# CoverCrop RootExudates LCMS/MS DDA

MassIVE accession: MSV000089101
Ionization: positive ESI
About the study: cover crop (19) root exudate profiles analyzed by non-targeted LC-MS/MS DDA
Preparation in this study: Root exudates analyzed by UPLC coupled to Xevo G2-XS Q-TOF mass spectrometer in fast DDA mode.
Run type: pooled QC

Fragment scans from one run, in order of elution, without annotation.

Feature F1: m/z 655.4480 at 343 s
- 137.102 | 11
- 179.099 | 11
- 183.122 | 22
- 228.158 | 16
- 266.205 | 11
- 271.068 | 12
- 341.243 | 43
- 341.259 | 11
- 392.290 | 13
- 411.286 | 31
- 414.330 | 19
- 453.348 | 13
- 454.344 | 12
- 510.390 | 21
- 545.010 | 11
- 557.660 | 12
- 593.289 | 14
- 619.444 | 17
- 628.373 | 12
- 637.460 | 100
- 637.500 | 11
- 638.463 | 40

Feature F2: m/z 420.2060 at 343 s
- 111.045 | 15
- 127.040 | 15
- 133.103 | 15
- 148.073 | 30
- 149.026 | 100
- 151.049 | 16
- 169.007 | 15
- 173.139 | 15
- 207.065 | 49
- 228.160 | 17
- 228.240 | 19
- 233.127 | 16
- 247.092 | 18
- 277.065 | 32
- 277.081 | 50
- 289.194 | 14
- 303.120 | 45
- 308.088 | 22
- 321.140 | 16
- 402.284 | 22
- 402.306 | 16
- 403.301 | 15

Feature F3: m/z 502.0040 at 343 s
- 100.112 | 19
- 114.092 | 100
- 155.131 | 32
- 182.151 | 20
- 196.170 | 44
- 197.182 | 23
- 209.166 | 20
- 228.162 | 57
- 268.211 | 42
- 276.727 | 28
- 292.233 | 30
- 322.246 | 21
- 324.753 | 27
- 325.258 | 21
- 333.260 | 19
- 333.287 | 41
- 341.241 | 23
- 346.287 | 27
- 389.802 | 20
- 398.326 | 32
- 439.362 | 41
- 447.880 | 21

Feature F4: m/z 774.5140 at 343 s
- 127.041 | 1
- 135.090 | 1
- 370.210 | 1
- 517.357 | 1
- 732.538 | 1
- 757.423 | 1
- 774.520 | 100

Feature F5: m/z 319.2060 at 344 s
- 80.050 | 7
- 92.061 | 8
- 100.083 | 5
- 138.055 | 9
- 141.124 | 8
- 175.046 | 8
- 205.137 | 7
- 210.150 | 17
- 210.161 | 13
- 219.151 | 49
- 220.143 | 18
- 221.096 | 6
- 222.147 | 7
- 223.158 | 7
- 229.115 | 7
- 231.058 | 6
- 237.161 | 100
- 238.164 | 13
- 239.175 | 12
- 245.078 | 6
- 250.190 | 8
- 274.215 | 21

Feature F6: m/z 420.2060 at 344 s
- 69.031 | 63
- 98.101 | 57
- 114.091 | 76
- 142.128 | 100
- 149.019 | 81
- 149.026 | 59
- 150.135 | 63
- 163.075 | 72
- 171.019 | 63
- 196.165 | 65
- 204.034 | 63
- 207.070 | 63
- 210.149 | 74
- 213.185 | 63
- 247.106 | 61
- 253.104 | 89
- 265.108 | 74
- 285.106 | 65
- 291.209 | 94
- 303.125 | 66
- 350.177 | 92
- 402.271 | 80

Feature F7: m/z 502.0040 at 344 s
- 100.114 | 19
- 110.076 | 18
- 114.091 | 100
- 115.078 | 19
- 155.134 | 19
- 156.072 | 17
- 196.173 | 17
- 207.070 | 16
- 210.151 | 53
- 227.181 | 24
- 228.161 | 23
- 249.108 | 22
- 268.204 | 24
- 268.217 | 28
- 276.730 | 16
- 295.203 | 16
- 323.239 | 15
- 333.279 | 28
- 341.252 | 29
- 367.955 | 49
- 389.813 | 23
- 440.366 | 17

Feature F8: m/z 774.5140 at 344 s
- 403.251 | 1
- 448.224 | 1
- 629.339 | 1
- 658.490 | 1
- 757.381 | 1
- 774.523 | 100

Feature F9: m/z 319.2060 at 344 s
- 80.052 | 13
- 146.030 | 10
- 149.070 | 13
- 164.142 | 12
- 210.157 | 17
- 215.109 | 17
- 216.181 | 14
- 219.145 | 21
- 219.153 | 55
- 220.148 | 10
- 232.135 | 9
- 237.159 | 100
- 238.155 | 11
- 245.081 | 16
- 259.094 | 10
- 263.151 | 11
- 273.154 | 16
- 274.111 | 11
- 274.217 | 21
- 275.216 | 11
- 302.174 | 14
- 302.216 | 12

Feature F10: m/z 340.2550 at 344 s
- 95.087 | 2
- 109.102 | 4
- 130.168 | 2
- 140.108 | 4
- 154.124 | 24
- 155.129 | 3
- 158.119 | 8
- 161.060 | 5
- 172.134 | 21
- 182.154 | 3
- 240.196 | 52
- 248.208 | 3
- 254.213 | 100
- 255.217 | 12
- 255.228 | 3
- 259.146 | 2
- 282.242 | 8

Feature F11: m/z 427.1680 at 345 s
- 144.074 | 53
- 148.113 | 61
- 155.137 | 35
- 156.078 | 59
- 162.145 | 36
- 180.070 | 53
- 209.164 | 40
- 209.173 | 57
- 211.145 | 45
- 212.134 | 37
- 239.094 | 35
- 244.021 | 41
- 249.154 | 53
- 267.125 | 66
- 271.148 | 50
- 282.259 | 40
- 296.168 | 37
- 298.077 | 38
- 345.178 | 39
- 349.229 | 100
- 392.201 | 42
- 410.277 | 47

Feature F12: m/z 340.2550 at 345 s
- 109.100 | 4
- 140.107 | 7
- 154.124 | 25
- 158.119 | 4
- 161.061 | 4
- 172.128 | 5
- 172.135 | 17
- 240.124 | 2
- 240.198 | 26
- 241.200 | 3
- 248.202 | 5
- 249.206 | 3
- 254.212 | 100
- 255.218 | 11
- 259.150 | 2

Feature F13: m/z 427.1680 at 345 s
- 100.115 | 67
- 100.122 | 100
- 101.061 | 70
- 107.083 | 55
- 114.088 | 80
- 166.094 | 52
- 172.128 | 76
- 210.157 | 54
- 213.197 | 70
- 226.198 | 83
- 229.204 | 78
- 241.210 | 61
- 271.150 | 59
- 281.183 | 66
- 283.232 | 52
- 297.236 | 70
- 300.079 | 83
- 319.289 | 59
- 345.185 | 82
- 346.180 | 53
- 346.198 | 95
- 409.241 | 61

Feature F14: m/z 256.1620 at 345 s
- 55.052 | 2
- 55.055 | 4
- 67.054 | 4
- 77.039 | 2
- 83.086 | 36
- 86.094 | 3
- 91.052 | 3
- 93.071 | 18
- 95.088 | 8
- 100.114 | 16
- 110.098 | 77
- 111.081 | 18
- 111.090 | 3
- 111.101 | 4
- 121.065 | 5
- 128.108 | 21
- 138.091 | 100
- 139.076 | 10
- 139.084 | 5
- 139.102 | 3
- 210.186 | 9
- 212.175 | 3

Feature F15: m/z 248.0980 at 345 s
- 79.053 | 3
- 79.058 | 4
- 105.036 | 11
- 121.028 | 8
- 121.035 | 5
- 123.045 | 10
- 149.024 | 100
- 150.024 | 3
- 166.050 | 42

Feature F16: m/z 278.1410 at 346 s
- 95.014 | 3
- 134.058 | 2
- 134.097 | 10
- 136.109 | 3
- 136.116 | 7
- 146.095 | 8
- 147.107 | 2
- 152.105 | 2
- 161.103 | 4
- 161.111 | 9
- 162.092 | 70
- 164.105 | 2
- 171.041 | 4
- 173.053 | 2
- 179.121 | 6
- 191.050 | 2
- 197.127 | 4
- 201.046 | 100
- 233.209 | 3
- 243.187 | 38
- 244.173 | 3
- 261.197 | 45

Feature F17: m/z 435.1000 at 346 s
- 149.024 | 18
- 171.006 | 10
- 207.066 | 28
- 208.068 | 2
- 229.048 | 100
- 230.052 | 7

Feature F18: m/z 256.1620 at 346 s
- 55.054 | 4
- 67.058 | 3
- 83.087 | 48
- 86.094 | 4
- 86.103 | 5
- 91.058 | 8
- 93.071 | 13
- 93.079 | 5
- 95.083 | 6
- 95.090 | 6
- 100.113 | 16
- 110.098 | 99
- 111.080 | 32
- 111.090 | 5
- 111.102 | 4
- 121.068 | 4
- 128.106 | 9
- 128.119 | 3
- 138.091 | 100
- 139.075 | 15
- 139.095 | 5
- 210.188 | 6

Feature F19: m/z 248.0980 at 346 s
- 79.056 | 7
- 105.035 | 9
- 121.028 | 14
- 123.044 | 8
- 149.023 | 100
- 150.027 | 6
- 166.050 | 40
- 167.057 | 5

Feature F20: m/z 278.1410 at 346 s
- 134.060 | 3
- 134.098 | 11
- 136.113 | 20
- 146.095 | 8
- 146.105 | 4
- 151.126 | 3
- 161.108 | 12
- 161.117 | 3
- 162.092 | 100
- 164.108 | 4
- 179.118 | 5
- 197.129 | 4
- 201.048 | 88
- 233.202 | 2
- 243.188 | 33
- 261.197 | 54

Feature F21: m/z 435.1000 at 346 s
- 149.024 | 19
- 171.006 | 11
- 207.066 | 32
- 208.071 | 2
- 229.048 | 100
- 230.053 | 7

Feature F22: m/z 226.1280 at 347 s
- 115.062 | 2
- 142.079 | 3
- 142.975 | 4
- 153.068 | 3
- 156.086 | 3
- 156.101 | 3
- 170.093 | 4
- 170.118 | 3
- 182.101 | 12
- 183.094 | 3
- 183.103 | 6
- 184.113 | 10
- 185.119 | 7
- 196.104 | 10
- 196.118 | 23
- 197.058 | 3
- 197.120 | 17
- 198.125 | 3
- 210.128 | 99
- 211.135 | 100
- 212.144 | 8
- 224.151 | 2

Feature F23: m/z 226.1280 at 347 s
- 81.075 | 4
- 107.089 | 5
- 110.065 | 5
- 121.104 | 6
- 123.079 | 7
- 128.068 | 5
- 153.061 | 3
- 157.183 | 4
- 181.090 | 3
- 182.099 | 13
- 183.115 | 8
- 184.113 | 19
- 185.113 | 8
- 185.124 | 8
- 194.098 | 8
- 196.112 | 41
- 197.118 | 17
- 197.127 | 13
- 210.129 | 100
- 211.139 | 69
- 211.149 | 15
- 212.146 | 5

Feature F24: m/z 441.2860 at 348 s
- 96.082 | 25
- 113.111 | 17
- 114.091 | 100
- 121.104 | 22
- 147.082 | 25
- 156.113 | 19
- 157.089 | 17
- 166.119 | 25
- 209.164 | 25
- 210.163 | 28
- 221.166 | 20
- 227.180 | 18
- 228.160 | 30
- 233.129 | 23
- 276.742 | 40
- 303.254 | 16
- 326.301 | 26
- 341.244 | 20
- 342.227 | 23
- 353.214 | 28
- 383.292 | 26
- 423.198 | 18

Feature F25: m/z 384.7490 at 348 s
- 100.114 | 20
- 114.091 | 100
- 121.064 | 5
- 138.131 | 6
- 149.029 | 5
- 161.061 | 12
- 167.105 | 12
- 176.163 | 5
- 179.174 | 6
- 196.174 | 10
- 207.146 | 8
- 209.165 | 6
- 210.150 | 19
- 213.194 | 7
- 221.089 | 5
- 265.226 | 7
- 266.212 | 6
- 268.173 | 5
- 285.177 | 7
- 303.166 | 6
- 321.206 | 6
- 325.210 | 8

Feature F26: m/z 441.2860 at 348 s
- 113.122 | 17
- 114.089 | 100
- 114.095 | 30
- 184.182 | 12
- 196.179 | 13
- 209.169 | 19
- 210.144 | 21
- 220.191 | 12
- 228.164 | 52
- 255.091 | 12
- 285.183 | 13
- 293.103 | 20
- 331.171 | 13
- 332.782 | 12
- 341.247 | 15
- 342.250 | 14
- 359.169 | 18
- 359.203 | 15
- 378.306 | 12
- 423.250 | 16
- 424.225 | 14
- 424.303 | 12

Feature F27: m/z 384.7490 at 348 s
- 79.052 | 5
- 83.049 | 5
- 83.089 | 5
- 100.109 | 9
- 114.093 | 100
- 115.090 | 5
- 115.099 | 7
- 124.087 | 4
- 166.132 | 6
- 178.104 | 6
- 182.158 | 5
- 196.167 | 7
- 196.176 | 5
- 207.145 | 6
- 210.158 | 6
- 227.172 | 5
- 265.227 | 6
- 266.228 | 8
- 275.220 | 5
- 303.170 | 5
- 325.201 | 11
- 367.243 | 11

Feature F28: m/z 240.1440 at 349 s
- 182.098 | 5
- 184.114 | 19
- 185.116 | 3
- 196.117 | 19
- 197.120 | 6
- 210.128 | 100
- 211.135 | 30
- 224.145 | 65
- 225.129 | 3
- 225.152 | 72
- 226.157 | 13

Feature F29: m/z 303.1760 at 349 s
- 121.039 | 12
- 139.051 | 20
- 149.023 | 8
- 221.129 | 100
- 222.132 | 7

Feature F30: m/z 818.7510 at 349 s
- 132.103 | 12
- 169.135 | 100
- 174.051 | 30
- 197.128 | 25
- 215.138 | 22
- 314.227 | 9
- 328.223 | 39
- 328.236 | 11
- 440.261 | 9
- 706.864 | 36
- 707.361 | 11
- 707.867 | 18
- 742.359 | 20
- 762.336 | 10

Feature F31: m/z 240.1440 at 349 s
- 182.099 | 8
- 184.112 | 13
- 184.122 | 5
- 185.119 | 9
- 196.112 | 23
- 196.124 | 5
- 197.123 | 17
- 198.132 | 4
- 210.128 | 99
- 211.135 | 23
- 224.144 | 40
- 225.152 | 100
- 226.153 | 6

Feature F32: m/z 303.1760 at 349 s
- 121.040 | 11
- 139.051 | 22
- 149.024 | 8
- 221.129 | 100
- 222.133 | 8

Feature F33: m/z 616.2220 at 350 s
- 108.045 | 3
- 190.127 | 3
- 207.068 | 3
- 208.135 | 5
- 580.218 | 53
- 581.221 | 17
- 598.228 | 100
- 599.232 | 29

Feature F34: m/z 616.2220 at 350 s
- 126.055 | 2
- 190.123 | 3
- 207.071 | 2
- 208.134 | 4
- 580.218 | 51
- 581.220 | 19
- 598.228 | 100
- 599.234 | 34

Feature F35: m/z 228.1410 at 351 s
- 110.026 | 2
- 128.034 | 4
- 130.026 | 2
- 160.042 | 3
- 170.099 | 4
- 171.105 | 16
- 172.115 | 3
- 184.113 | 20
- 185.116 | 12
- 185.127 | 6
- 186.119 | 3
- 198.125 | 4
- 199.136 | 100
- 200.141 | 9
- 200.152 | 3
- 212.142 | 6
- 213.151 | 23
- 213.171 | 4
- 214.161 | 4

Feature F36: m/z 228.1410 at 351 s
- 160.047 | 2
- 170.096 | 6
- 171.105 | 13
- 172.111 | 3
- 184.112 | 25
- 185.118 | 8
- 198.128 | 6
- 199.136 | 100
- 200.140 | 15
- 212.142 | 4
- 213.152 | 33
- 214.156 | 6

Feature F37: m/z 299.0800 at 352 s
- 69.069 | 5
- 69.074 | 6
- 83.087 | 23
- 86.024 | 35
- 86.099 | 12
- 103.052 | 100
- 105.075 | 4
- 110.101 | 4
- 153.102 | 24
- 164.154 | 6
- 168.106 | 4
- 171.113 | 19
- 171.128 | 5
- 185.128 | 72
- 223.147 | 4
- 235.175 | 9
- 236.183 | 7
- 239.103 | 9
- 253.178 | 4
- 253.188 | 11
- 253.202 | 21
- 271.084 | 7

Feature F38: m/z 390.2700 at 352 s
- 191.085 | 3
- 209.095 | 2
- 236.162 | 6
- 290.213 | 10
- 291.214 | 7
- 308.223 | 100
- 308.249 | 2
- 309.213 | 2
- 309.227 | 11
- 349.173 | 2
- 361.276 | 2
- 390.265 | 4

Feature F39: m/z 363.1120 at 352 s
- 91.063 | 56
- 107.050 | 32
- 114.090 | 65
- 121.027 | 35
- 147.090 | 31
- 167.126 | 37
- 173.097 | 32
- 191.157 | 35
- 195.123 | 71
- 239.129 | 28
- 248.140 | 33
- 253.083 | 30
- 261.168 | 32
- 264.132 | 34
- 264.161 | 32
- 275.179 | 36
- 281.190 | 34
- 305.242 | 28
- 323.145 | 30
- 345.248 | 100
- 346.205 | 28
- 346.241 | 36

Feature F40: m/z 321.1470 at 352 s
- 121.070 | 5
- 123.049 | 5
- 144.090 | 6
- 149.023 | 18
- 190.084 | 6
- 193.172 | 5
- 208.096 | 100
- 208.105 | 31
- 209.098 | 6
- 211.102 | 7
- 221.173 | 8
- 233.154 | 14
- 236.037 | 6
- 239.092 | 16
- 239.103 | 40
- 239.185 | 19
- 259.180 | 7
- 260.095 | 6
- 276.197 | 8
- 281.096 | 5
- 303.148 | 6
- 303.214 | 5

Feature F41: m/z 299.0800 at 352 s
- 83.086 | 30
- 86.022 | 33
- 86.095 | 10
- 86.102 | 9
- 97.069 | 7
- 100.109 | 7
- 103.052 | 100
- 104.059 | 7
- 110.097 | 7
- 110.102 | 8
- 111.088 | 8
- 153.102 | 35
- 153.111 | 14
- 154.090 | 7
- 167.124 | 9
- 168.105 | 17
- 171.120 | 28
- 185.130 | 72
- 197.170 | 7
- 235.177 | 24
- 253.193 | 53
- 254.212 | 7

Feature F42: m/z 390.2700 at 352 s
- 135.079 | 2
- 136.113 | 3
- 136.124 | 3
- 147.092 | 2
- 161.129 | 2
- 191.080 | 2
- 209.089 | 3
- 209.102 | 5
- 218.152 | 2
- 218.160 | 4
- 218.190 | 9
- 218.198 | 2
- 227.186 | 3
- 255.214 | 4
- 290.212 | 12
- 291.210 | 5
- 302.206 | 3
- 308.221 | 100
- 309.219 | 7
- 309.238 | 4
- 372.294 | 3
- 373.161 | 3

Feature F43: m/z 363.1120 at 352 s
- 100.117 | 82
- 105.078 | 51
- 113.108 | 51
- 145.108 | 46
- 149.024 | 100
- 167.055 | 45
- 182.087 | 48
- 185.095 | 45
- 208.019 | 92
- 211.157 | 59
- 218.039 | 64
- 222.068 | 66
- 251.025 | 63
- 261.110 | 44
- 263.183 | 44
- 275.163 | 53
- 281.105 | 55
- 290.225 | 48
- 301.191 | 52
- 305.101 | 52
- 323.189 | 94
- 345.251 | 93

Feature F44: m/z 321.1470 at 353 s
- 91.052 | 6
- 115.062 | 8
- 122.094 | 7
- 126.065 | 6
- 139.057 | 8
- 146.070 | 9
- 164.104 | 6
- 169.108 | 7
- 190.088 | 6
- 193.177 | 10
- 195.097 | 6
- 208.098 | 100
- 209.101 | 8
- 221.164 | 23
- 223.100 | 7
- 233.150 | 8
- 235.150 | 6
- 239.097 | 27
- 239.170 | 7
- 239.181 | 11
- 240.109 | 6
- 281.065 | 5

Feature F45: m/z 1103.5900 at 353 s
- 309.118 | 3
- 403.336 | 2
- 421.346 | 100
- 422.352 | 28
- 439.357 | 29
- 440.354 | 4
- 440.369 | 3
- 579.369 | 11
- 583.400 | 3
- 584.407 | 3
- 597.381 | 18
- 598.384 | 7
- 601.408 | 59
- 602.415 | 23
- 759.438 | 7
- 760.437 | 3
- 777.448 | 6
- 778.453 | 4
- 795.458 | 4
- 795.482 | 2
- 957.507 | 11
- 958.510 | 9

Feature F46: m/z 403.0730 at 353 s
- 114.089 | 2
- 121.028 | 3
- 123.121 | 2
- 127.015 | 3
- 149.025 | 73
- 171.005 | 21
- 171.016 | 3
- 172.012 | 3
- 207.066 | 64
- 208.066 | 5
- 229.047 | 100
- 229.105 | 3
- 230.053 | 10
- 273.167 | 3
- 343.159 | 3
- 367.210 | 3

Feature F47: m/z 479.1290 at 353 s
- 149.026 | 3
- 189.063 | 3
- 207.057 | 3
- 207.070 | 15
- 215.052 | 4
- 229.041 | 3
- 253.050 | 2
- 265.108 | 100
- 266.109 | 6
- 266.122 | 3
- 375.106 | 9

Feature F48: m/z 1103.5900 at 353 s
- 309.119 | 5
- 323.099 | 3
- 421.346 | 100
- 422.351 | 28
- 422.371 | 4
- 439.354 | 21
- 440.361 | 5
- 543.369 | 3
- 579.358 | 6
- 579.379 | 6
- 580.375 | 6
- 583.402 | 5
- 597.380 | 23
- 598.383 | 8
- 601.411 | 60
- 602.414 | 22
- 615.413 | 3
- 759.442 | 7
- 777.451 | 5
- 778.452 | 4
- 957.506 | 14
- 958.513 | 7

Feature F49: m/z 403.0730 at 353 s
- 121.031 | 2
- 149.024 | 74
- 150.024 | 3
- 150.030 | 6
- 157.053 | 2
- 171.007 | 26
- 207.066 | 66
- 208.072 | 10
- 215.126 | 2
- 229.047 | 100
- 230.052 | 13
- 273.174 | 2
- 287.147 | 3
- 303.099 | 2
- 337.256 | 2
- 363.153 | 3

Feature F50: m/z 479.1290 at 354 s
- 149.024 | 5
- 207.065 | 14
- 215.059 | 6
- 229.049 | 5
- 240.208 | 3
- 265.108 | 100
- 265.128 | 6
- 266.110 | 10
- 266.126 | 4
- 305.118 | 2
- 375.110 | 11
- 376.104 | 2
- 421.106 | 4
- 421.128 | 3

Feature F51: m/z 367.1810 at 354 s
- 100.113 | 19
- 120.085 | 27
- 123.046 | 19
- 166.127 | 34
- 185.161 | 18
- 203.084 | 100
- 206.089 | 20
- 225.104 | 18
- 237.123 | 21
- 242.080 | 18
- 259.159 | 19
- 262.116 | 18
- 284.168 | 19
- 285.153 | 33
- 285.167 | 26
- 286.135 | 19
- 286.159 | 18
- 286.190 | 30
- 326.275 | 21
- 327.124 | 23
- 349.205 | 57
- 351.284 | 23

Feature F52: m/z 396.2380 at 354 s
- 93.073 | 14
- 102.096 | 11
- 108.089 | 11
- 114.090 | 20
- 119.091 | 12
- 129.049 | 35
- 129.056 | 62
- 129.062 | 30
- 162.043 | 12
- 188.155 | 14
- 205.207 | 11
- 207.060 | 16
- 229.148 | 11
- 266.176 | 14
- 277.070 | 100
- 281.040 | 12
- 297.179 | 19
- 308.232 | 14
- 309.256 | 13
- 309.293 | 13
- 378.262 | 19
- 396.237 | 32

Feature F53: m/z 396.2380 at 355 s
- 102.097 | 15
- 109.073 | 8
- 117.071 | 9
- 129.051 | 76
- 129.057 | 30
- 151.082 | 11
- 207.064 | 18
- 208.065 | 7
- 213.090 | 8
- 233.102 | 8
- 239.996 | 7
- 264.160 | 8
- 277.069 | 100
- 281.188 | 7
- 296.210 | 8
- 308.232 | 6
- 318.706 | 7
- 333.118 | 7
- 335.263 | 6
- 336.267 | 7
- 378.265 | 7
- 379.136 | 8

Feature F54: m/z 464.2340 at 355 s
- 89.061 | 36
- 111.045 | 27
- 114.093 | 100
- 121.103 | 25
- 130.070 | 34
- 137.053 | 41
- 193.051 | 63
- 209.122 | 26
- 219.138 | 31
- 224.126 | 26
- 252.189 | 43
- 329.080 | 29
- 352.159 | 25
- 378.204 | 37
- 404.244 | 30
- 405.185 | 27
- 419.064 | 39
- 436.319 | 30
- 446.132 | 35
- 446.262 | 62
- 446.332 | 74
- 447.235 | 54

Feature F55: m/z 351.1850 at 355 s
- 114.090 | 22
- 121.104 | 17
- 150.092 | 21
- 151.045 | 18
- 156.983 | 16
- 159.118 | 16
- 176.109 | 18
- 185.116 | 16
- 185.131 | 17
- 189.092 | 29
- 193.125 | 16
- 215.112 | 19
- 247.140 | 29
- 261.147 | 18
- 269.183 | 20
- 275.166 | 18
- 292.174 | 16
- 305.156 | 25
- 315.192 | 19
- 333.214 | 39
- 333.231 | 16
- 351.188 | 100

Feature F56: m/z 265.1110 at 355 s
- 81.073 | 8
- 95.084 | 9
- 107.051 | 7
- 121.026 | 26
- 121.035 | 27
- 121.057 | 11
- 133.099 | 8
- 145.104 | 15
- 149.022 | 100
- 149.029 | 29
- 149.113 | 11
- 161.103 | 9
- 165.141 | 10
- 166.081 | 9
- 167.078 | 14
- 189.061 | 12
- 194.101 | 17
- 207.075 | 22
- 219.080 | 11
- 227.038 | 9
- 236.149 | 9
- 251.167 | 8

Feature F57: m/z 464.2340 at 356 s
- 91.036 | 66
- 114.091 | 45
- 115.067 | 79
- 117.074 | 50
- 131.089 | 58
- 214.135 | 53
- 228.163 | 44
- 249.198 | 56
- 264.152 | 44
- 277.197 | 93
- 282.243 | 46
- 309.036 | 90
- 318.097 | 67
- 326.278 | 48
- 349.198 | 72
- 361.185 | 60
- 388.248 | 100
- 402.230 | 63
- 404.247 | 66
- 413.968 | 49
- 418.151 | 65
- 429.265 | 60

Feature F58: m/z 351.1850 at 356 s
- 107.050 | 25
- 109.102 | 21
- 124.067 | 18
- 129.073 | 20
- 136.090 | 37
- 145.101 | 30
- 180.140 | 30
- 182.091 | 22
- 245.144 | 21
- 252.117 | 29
- 254.211 | 25
- 261.242 | 30
- 270.112 | 21
- 291.157 | 22
- 295.159 | 22
- 315.196 | 29
- 315.214 | 20
- 333.203 | 29
- 333.215 | 28
- 334.171 | 37
- 334.249 | 18
- 351.180 | 100

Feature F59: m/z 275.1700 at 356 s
- 77.039 | 8
- 81.068 | 10
- 81.074 | 8
- 91.056 | 55
- 93.070 | 15
- 95.087 | 9
- 105.070 | 100
- 106.073 | 10
- 107.050 | 11
- 107.081 | 7
- 107.088 | 15
- 117.066 | 7
- 117.074 | 11
- 119.087 | 92
- 129.070 | 9
- 131.086 | 37
- 133.101 | 46
- 134.105 | 11
- 145.101 | 29
- 147.118 | 36
- 149.095 | 8
- 159.118 | 12

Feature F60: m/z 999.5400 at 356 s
- 233.191 | 2
- 247.211 | 3
- 305.089 | 3
- 405.343 | 2
- 405.362 | 5
- 423.362 | 100
- 424.365 | 15
- 441.376 | 15
- 442.380 | 3
- 483.394 | 5
- 501.407 | 3
- 501.424 | 2
- 617.406 | 3
- 617.428 | 2
- 677.435 | 25
- 677.462 | 5
- 678.438 | 6
- 776.447 | 3
- 853.446 | 5
- 853.482 | 26
- 854.465 | 13
- 948.146 | 2
